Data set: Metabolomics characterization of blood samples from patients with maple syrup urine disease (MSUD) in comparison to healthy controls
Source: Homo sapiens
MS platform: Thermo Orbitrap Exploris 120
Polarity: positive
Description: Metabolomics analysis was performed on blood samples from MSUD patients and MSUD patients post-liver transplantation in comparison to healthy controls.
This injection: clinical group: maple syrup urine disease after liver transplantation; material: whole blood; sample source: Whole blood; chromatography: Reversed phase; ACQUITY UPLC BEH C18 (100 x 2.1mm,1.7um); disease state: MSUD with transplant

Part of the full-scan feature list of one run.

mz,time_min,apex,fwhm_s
933.059,3.83,1.3e5,2
100.513,3.83,1.0e5,7
857.571,3.84,8.9e5,13
714.977,3.84,4.7e5,10
130.008,3.84,1.1e5,24
612.767,3.84,9.7e4,4
857.370,3.84,9.0e5,17
714.560,3.84,8.9e5,12
714.476,3.84,5.2e5,12
321.987,3.84,3.3e5,14
855.669,3.84,1.2e5,4
952.411,3.85,5.0e5,9
780.066,3.85,2.6e5,5
659.825,3.85,5.0e5,8
367.991,3.85,3.6e5,28
857.070,3.85,2.2e5,5
714.309,3.85,1.6e5,2
779.155,3.86,1.7e5,2
779.610,3.86,1.0e6,16
660.057,3.86,2.8e5,5
714.643,3.87,1.0e6,13
301.474,3.87,4.0e5,19
145.035,3.87,1.8e5,37
769.151,3.87,1.1e5,1
952.299,3.87,3.4e5,8
612.624,3.87,9.9e4,4
659.748,3.87,5.6e5,9
227.983,3.87,1.7e5,20
169.977,3.87,1.5e5,18
72.081,3.88,9.5e4,19
257.443,3.89,2.2e5,15
137.988,3.89,1.9e5,21
199.988,3.90,1.1e6,15
112.520,3.91,1.8e5,5
236.930,3.92,1.2e6,8
186.956,3.92,1.0e6,11
606.920,3.93,3.7e5,38
488.999,3.93,1.3e5,32
83.038,3.93,1.1e5,2
217.998,3.93,1.1e5,21
111.522,3.94,3.5e5,9
236.930,3.95,1.2e6,1
477.832,3.96,1.6e5,20
245.935,3.96,1.1e5,19
176.972,3.96,9.1e5,13
235.933,3.98,1.8e5,23
99.014,3.99,1.2e5,2
237.432,3.99,1.2e5,17
261.491,4.00,2.7e5,20
94.546,4.00,1.1e5,4
171.993,4.01,7.3e5,13
99.014,4.04,1.2e5,4
236.930,4.04,1.0e6,4
110.020,4.05,1.2e6,8
199.988,4.05,8.1e5,15
83.038,4.05,1.6e5,7
176.972,4.06,9.2e5,17
236.930,4.12,9.5e5,2
83.038,4.13,1.3e5,5
82.537,4.13,1.4e6,5
289.966,4.14,1.0e5,31
236.930,4.15,8.3e5,5
82.537,4.20,1.4e6,2
82.537,4.26,1.4e6,6
83.038,4.30,1.4e5,8
111.020,4.33,9.4e5,19
82.537,4.34,1.4e6,5
79.018,4.40,1.3e6,18
82.537,4.42,1.2e6,1
81.521,4.43,1.1e6,2
81.521,4.50,1.0e6,2
70.013,4.52,7.0e5,21
81.521,4.62,1.0e6,9
70.013,4.62,7.6e5,8
70.013,4.67,7.9e5,2
70.013,4.71,7.6e5,2
99.512,4.78,1.4e6,3
99.512,4.83,1.4e6,1
70.013,4.99,8.5e5,16
